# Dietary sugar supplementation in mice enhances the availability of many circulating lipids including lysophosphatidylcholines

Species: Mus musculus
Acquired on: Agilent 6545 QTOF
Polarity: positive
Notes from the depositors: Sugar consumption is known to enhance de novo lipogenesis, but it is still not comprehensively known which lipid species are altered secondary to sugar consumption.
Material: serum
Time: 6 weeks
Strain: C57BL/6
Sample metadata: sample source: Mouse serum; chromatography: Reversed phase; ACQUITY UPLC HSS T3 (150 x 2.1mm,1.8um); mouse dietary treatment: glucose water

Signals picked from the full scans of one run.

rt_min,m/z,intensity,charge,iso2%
16.66,766.5,1.6e4,1,14
16.66,429.4,6.2e3,1,8
16.66,814.6,5.4e3,1,-
16.67,716.5,4.2e3,1,12
16.70,746.6,2.8e3,1,-
16.78,818.6,4.2e3,-,-
16.79,766.6,2.4e3,-,-
16.83,766.6,3.5e3,1,-
16.84,748.5,1.5e4,1,10
16.85,770.5,5.6e3,1,22
16.85,796.6,3.6e3,1,18
16.98,774.5,3.5e3,1,14
17.01,283.3,2.6e3,-,-
17.04,750.5,5.6e3,1,14
17.06,1194.8,3.7e3,1,-
17.06,280.3,3.5e3,1,-
17.06,338.3,3.0e3,1,-
17.06,429.4,2.8e3,1,-
17.06,282.3,3.4e4,1,6
17.06,772.6,3.4e4,1,9
17.06,768.6,3.2e4,1,9
17.06,758.6,1.9e4,1,-
17.06,256.3,5.5e3,1,-
17.06,782.6,4.8e3,-,-
17.06,808.6,3.5e3,1,-
17.08,835.6,4.3e5,-,-
17.08,811.6,5.3e3,1,8
17.08,742.6,2.4e3,-,-
17.09,784.6,3.7e4,1,-
17.11,810.6,1.1e4,-,-
17.11,856.6,9.3e4,1,9
17.12,834.6,1.4e6,1,14
17.12,872.6,3.1e3,1,29
17.13,794.6,2.9e4,1,11
17.13,1668.2,3.1e3,1,-
17.14,731.6,1.1e4,1,11
17.18,734.6,3.1e4,1,8
17.19,924.6,3.7e3,1,-
17.21,724.5,4.0e3,1,14
17.21,941.6,2.2e3,-,-
17.22,756.6,3.4e3,-,-
17.24,762.6,2.6e3,-,-
17.32,761.6,3.2e5,-,-
17.32,867.5,2.9e3,1,15
17.35,782.6,1.0e5,1,-
17.35,783.1,5.4e3,1,-
17.36,760.6,9.8e5,1,10
17.36,1520.2,7.1e3,1,-
17.36,850.6,6.5e3,1,-
17.36,1542.1,4.2e3,1,-
17.36,1162.9,3.5e3,1,-
17.36,1162.4,2.3e3,1,29
17.37,798.5,4.5e3,-,-
17.38,771.6,2.3e3,-,-
17.39,832.6,6.3e3,-,-
17.42,807.6,2.7e3,-,-
17.42,808.1,2.5e3,-,-
17.45,810.6,7.3e5,-,-
17.45,1570.2,3.7e3,1,-
17.45,848.6,2.9e3,1,-
17.45,792.6,2.5e3,1,-
17.45,900.6,2.4e3,1,19
17.46,788.6,4.7e3,-,-
17.47,833.1,2.2e3,1,-
17.48,810.6,8.6e5,1,12
17.48,832.6,6.3e4,1,-
17.48,1620.2,3.5e3,1,-
17.50,1505.9,3.3e3,-,-
17.51,1482.9,7.2e3,1,29
17.52,836.6,1.6e4,1,11
17.54,1504.9,3.8e3,-,-
17.55,788.6,8.2e3,-,-
17.55,445.4,3.1e3,1,-
17.57,1456.9,2.9e3,1,-
17.58,788.6,2.6e4,-,-
17.63,750.6,3.4e3,1,13
17.65,1596.2,2.6e3,1,22
17.66,786.6,1.1e6,1,11
17.66,1572.2,6.6e3,1,-
17.66,728.6,3.5e3,-,-
17.66,1594.2,3.3e3,-,-
17.66,1201.4,2.3e3,1,-
17.69,1595.2,4.4e3,-,-
17.69,1201.9,3.5e3,-,-
17.70,808.6,9.6e4,1,-
17.70,809.1,5.1e3,1,-
17.70,832.6,3.1e3,-,-
17.71,876.6,5.9e3,1,-
17.72,818.6,2.3e3,1,-
17.74,824.6,4.1e3,-,-
17.78,768.6,5.4e3,1,14
17.78,790.5,2.2e3,1,-
17.79,893.6,3.4e3,1,-
17.85,605.3,1.3e5,1,5
17.90,961.8,6.0e3,1,17
17.96,836.6,2.7e3,1,-
18.01,812.6,4.6e4,1,10
18.01,834.6,9.9e3,1,-
18.02,776.6,1.2e4,-,-
18.03,764.6,2.8e3,-,-
18.05,776.6,1.7e4,1,11
18.06,798.5,6.9e3,1,-
18.07,650.6,2.3e3,1,-
18.20,746.6,2.2e3,-,-
18.25,778.6,9.4e3,1,-
18.25,800.6,4.1e3,1,16
18.27,800.6,2.2e3,1,20
18.35,559.5,2.9e3,1,-
18.36,638.7,2.9e3,1,13
18.37,624.6,6.8e3,1,11
18.37,537.5,4.2e3,1,8
18.38,774.5,2.5e3,-,-
18.39,752.6,5.9e3,1,13
18.45,762.6,3.1e3,1,-
18.50,788.6,3.2e4,-,-
18.56,788.6,7.7e4,1,9
18.57,810.6,1.6e4,1,16
18.57,811.6,6.8e3,1,9
18.58,788.6,7.7e4,1,9
18.58,689.5,4.4e3,1,11
18.58,754.6,2.7e3,1,17
18.80,750.6,5.2e5,-,-
18.82,701.4,4.4e3,1,-
18.83,736.5,7.4e3,1,15
18.84,750.6,7.5e5,1,12
18.84,764.6,4.3e5,1,12
18.84,663.5,2.2e5,1,7
18.84,680.5,4.9e4,1,8
18.84,685.4,4.6e4,1,7
18.84,778.6,3.4e4,1,11
18.84,707.5,9.6e3,1,10
18.84,1342.9,9.5e3,1,-
18.85,1347.9,1.4e4,1,-
18.96,830.6,2.3e3,1,-
19.03,615.5,3.3e3,1,12
19.15,641.5,9.1e3,1,11
19.15,804.6,4.4e3,1,-
19.15,636.6,3.9e3,1,-
19.15,512.4,8.9e3,1,8
19.29,714.6,2.5e3,1,-
19.31,806.6,4.3e3,1,17
19.43,814.7,6.3e3,-,-
19.43,835.7,5.1e3,1,15
19.45,813.7,1.3e4,-,-
19.49,565.6,4.3e3,1,9
19.49,666.7,3.1e3,1,-
19.49,587.6,2.5e3,1,-
19.50,652.7,5.7e3,1,-
19.61,782.6,2.3e3,1,-
19.75,810.7,9.7e3,1,12
19.76,832.7,3.3e4,1,11
19.78,784.7,5.2e3,1,14
19.79,806.7,1.5e4,1,13
19.83,617.5,4.3e3,1,11
19.92,643.5,7.5e3,1,8
19.93,638.6,4.5e3,1,11
19.99,167.1,2.2e3,-,-
20.00,548.5,4.6e5,1,5
20.00,475.4,7.4e4,1,4
20.00,419.4,2.6e4,1,5
20.00,553.5,2.0e4,1,7
20.00,569.4,1.7e4,1,12
20.00,163.1,7.3e3,-,-
20.00,531.5,6.0e3,1,9
20.00,219.2,3.3e3,1,-
20.22,820.7,6.3e3,1,-
20.22,798.7,2.2e3,1,17
20.38,529.5,8.4e3,1,10
20.65,834.7,9.6e3,1,13
20.65,812.7,2.9e3,1,21
20.76,758.2,3.0e3,1,-
20.77,671.6,2.4e3,1,-
20.82,670.6,1.3e4,1,10
20.82,735.7,3.9e3,1,15
20.82,630.6,2.7e3,1,-
20.83,648.6,6.6e3,1,11
20.86,644.6,3.6e3,1,11
21.10,792.6,6.5e3,1,15
21.10,806.6,3.7e3,1,22
21.22,727.6,2.9e3,1,16
21.26,658.6,3.4e3,1,11
21.31,766.7,3.3e3,-,-
21.32,701.5,2.2e3,1,-
21.33,703.6,2.6e3,1,25
21.36,647.5,3.6e4,1,8
21.49,832.2,6.1e3,1,-
21.49,834.2,4.1e3,1,27
21.49,859.3,2.2e3,1,-
21.63,672.6,7.2e3,1,12
21.63,650.6,4.1e3,1,10
21.63,737.8,2.5e3,1,14
21.86,735.6,3.3e3,-,-
22.06,711.6,5.8e3,1,17
22.06,906.3,2.7e3,1,-
22.11,940.7,6.5e3,1,19
22.11,945.7,4.9e3,1,23
22.26,687.6,2.3e3,1,18
22.31,966.8,2.9e4,1,18
22.31,971.7,1.4e4,1,19
22.31,1036.8,5.5e3,1,23
22.31,735.6,4.4e3,1,14
22.31,679.6,2.5e3,1,13
22.31,987.7,2.2e3,1,-
22.31,882.7,3.2e3,1,22
22.32,812.7,7.8e3,1,16
22.32,817.6,4.4e3,1,16
22.34,916.7,3.6e3,1,23
22.34,788.7,2.9e3,1,25
22.35,774.7,6.2e3,1,20
22.40,921.7,2.3e3,1,23
22.47,997.7,1.2e4,1,23
22.48,992.8,3.3e4,1,19
22.48,1062.9,4.8e3,1,27
22.51,764.7,7.0e3,1,14
22.52,750.7,1.7e4,1,12
22.52,774.7,3.1e3,1,15
22.53,1012.8,5.4e3,-,-
22.55,942.8,2.8e4,1,17
22.55,947.7,1.2e4,1,18
22.55,1013.8,4.3e3,1,8
22.60,892.7,4.5e3,1,-
22.60,897.7,2.3e3,1,-
22.65,893.7,2.5e3,-,-
22.67,994.8,2.2e3,-,-
22.71,989.7,2.2e3,1,-
22.72,968.8,1.0e5,1,17
22.72,973.7,2.3e4,1,18
22.72,1038.9,1.6e4,1,24
22.73,974.7,1.4e4,1,7
22.73,1052.9,4.6e3,1,29
22.73,924.7,3.7e3,-,-
22.75,918.8,2.9e4,1,16
22.75,988.8,6.4e3,1,-
22.77,923.7,7.3e3,1,19
22.77,1002.8,2.4e3,1,-
22.80,1015.9,3.4e3,-,-
22.87,968.8,1.3e4,-,-
22.87,1021.8,2.2e3,-,-
22.88,999.7,1.4e4,1,21
22.88,1064.9,1.4e4,1,28
22.88,1000.7,1.0e4,1,9
22.88,1078.9,4.1e3,1,-
22.89,994.8,1.2e5,1,19
22.90,944.8,8.3e4,1,15
22.90,1014.9,1.4e4,1,21
22.90,1028.9,4.3e3,1,26
22.91,949.7,1.2e4,1,19
22.96,868.7,5.8e3,1,-
22.98,991.8,2.8e3,-,-
22.98,818.7,2.4e3,1,21
22.99,899.7,9.9e3,1,-
22.99,978.8,4.1e3,1,22
23.01,894.8,6.8e4,1,-
23.01,964.8,1.4e4,1,17
23.03,914.8,2.6e3,1,23
23.04,844.7,7.0e3,1,17
23.04,996.8,6.0e3,1,-
23.05,970.8,1.1e5,1,17
23.05,1040.9,1.2e4,1,23
23.05,975.7,8.7e3,1,22
23.05,1054.9,3.2e3,1,28
23.11,954.8,2.3e3,-,-
23.13,952.7,2.5e3,-,-
23.13,920.8,3.4e5,1,19
23.13,925.7,2.2e4,1,17
23.14,990.9,6.5e4,1,17
23.14,1004.9,1.7e4,1,22
23.18,946.8,2.5e5,1,18
23.18,1016.9,3.4e4,1,19
23.18,940.8,9.1e3,-,-
23.18,870.8,3.8e4,1,14
23.18,996.8,3.2e3,-,-
23.19,951.7,1.5e4,1,18
23.19,1030.9,9.3e3,1,25
23.19,974.8,3.1e3,-,-
23.20,941.8,5.4e3,-,-
23.20,954.8,3.7e3,1,-
23.21,980.9,2.3e3,-,-
23.24,952.7,6.6e3,-,-
23.24,875.7,4.0e3,1,-
23.28,980.9,4.6e3,-,-
23.32,794.7,2.4e3,1,18
23.32,901.7,1.2e4,1,-
23.33,993.9,2.1e4,-,-
23.33,820.7,1.5e4,1,14
23.33,980.9,9.3e3,1,-
23.34,966.9,3.5e4,1,-
23.34,890.8,5.3e3,1,21
23.34,934.8,2.4e3,1,-
23.34,998.8,2.2e3,1,-
23.35,896.8,2.1e5,1,-
23.36,972.8,1.9e4,1,-
23.37,872.8,2.1e5,-,-
23.37,916.8,3.7e4,1,14
23.37,930.9,1.0e4,1,16
23.37,851.7,5.7e3,1,17
23.38,846.8,1.4e5,1,12
23.40,974.8,5.1e3,-,-
23.42,877.7,1.6e4,1,14
23.42,872.8,5.0e5,1,16
23.42,942.9,1.3e5,1,15
23.42,956.9,3.1e4,1,18
23.42,969.9,2.1e4,1,7
23.45,898.8,2.2e5,1,14
23.45,968.9,4.2e4,1,15
23.45,982.9,9.7e3,1,-
23.47,980.9,2.7e3,-,-
23.47,910.8,3.1e3,1,-
23.48,922.8,5.8e5,1,21
23.48,992.9,1.0e5,1,19
23.48,1006.9,2.6e4,1,-
23.48,927.7,1.4e4,1,-
23.50,948.8,3.3e5,1,23
23.50,1018.9,4.5e4,1,21
23.51,1032.9,1.1e4,1,22
23.52,975.8,6.1e3,1,-
23.54,953.8,9.7e3,1,-
23.54,834.8,4.5e3,1,15
23.55,860.8,8.7e3,1,15
23.60,886.8,4.9e3,1,20
23.62,903.7,9.3e3,1,-
23.62,982.9,9.5e3,-,-
23.62,952.8,6.0e3,-,-
23.63,898.8,2.0e5,1,-
23.63,968.9,3.3e4,1,-
23.63,929.8,1.2e4,1,19
23.64,924.8,2.8e5,1,16
23.64,994.9,4.3e4,1,18
23.64,1008.9,1.1e4,1,24
23.64,893.8,3.4e3,-,-
23.65,951.8,1.8e4,-,-
23.65,1021.9,2.3e3,-,-
23.66,936.8,2.4e3,1,21
23.67,822.8,3.1e4,1,12
23.67,892.8,1.0e4,1,18
23.67,853.7,8.0e3,1,16
23.67,906.8,2.9e3,1,18
23.68,874.8,5.4e5,-,-
23.69,848.8,3.5e5,1,15
23.69,918.9,1.1e5,1,13
23.69,932.9,2.5e4,1,16
23.71,879.7,1.5e4,1,15
23.71,930.9,7.2e3,1,-
23.71,575.5,4.0e3,1,-
23.71,577.5,2.9e3,1,-
23.72,874.8,1.6e6,1,19
23.72,944.9,4.1e5,1,21
23.72,958.9,1.1e5,1,15
23.74,601.5,4.0e3,1,-
23.75,973.9,4.0e3,1,-
23.76,900.8,6.2e5,1,21
23.76,970.9,1.4e5,1,16
23.76,984.9,3.3e4,1,18
23.76,952.8,2.9e3,-,-
23.78,836.8,2.7e3,-,-
23.79,905.8,1.1e4,1,17
23.80,712.6,4.3e3,1,14
23.81,950.8,3.9e4,1,15
23.81,976.8,4.5e3,1,-
23.82,1020.9,4.9e3,1,-
23.84,952.8,7.1e3,-,-
23.84,836.8,6.2e3,1,19
23.84,955.8,2.3e3,1,-
23.85,926.8,2.4e4,-,-
23.85,862.8,1.6e4,1,16
23.85,906.8,2.9e3,1,21
23.88,932.9,6.8e3,1,-
23.89,888.8,1.6e4,1,17
23.89,726.6,3.4e3,1,16
23.90,958.9,8.9e3,1,-
23.90,952.8,7.9e3,1,29
23.90,367.3,4.2e3,1,-
23.91,914.8,2.4e3,1,-
23.91,931.8,5.9e3,1,22
23.91,1022.9,2.6e3,1,26
23.92,996.9,2.0e4,1,-
23.92,1010.9,6.3e3,1,24
23.93,926.8,7.1e4,1,-
23.93,693.6,2.5e4,1,10
23.94,688.6,6.2e5,1,11
23.94,671.6,5.2e3,1,13
23.95,949.9,2.4e3,1,-
23.96,876.8,5.2e5,-,-
23.96,881.8,1.8e4,1,15
23.96,855.7,2.2e3,1,21
23.97,824.8,1.0e4,1,16
23.98,902.8,4.4e5,-,-
23.99,850.8,2.4e5,1,13
23.99,894.8,4.8e3,1,19
24.00,876.8,1.8e6,1,18
24.00,920.9,9.3e4,1,14
24.00,934.9,1.9e4,1,15
24.00,577.5,9.5e3,1,8
24.00,946.9,6.4e5,1,21
24.00,960.9,1.8e5,1,16
24.00,932.9,1.1e4,1,-
24.00,603.5,6.5e3,1,10
24.00,917.8,2.4e3,1,-
24.02,902.8,6.6e5,1,21
24.02,986.9,5.0e4,1,16
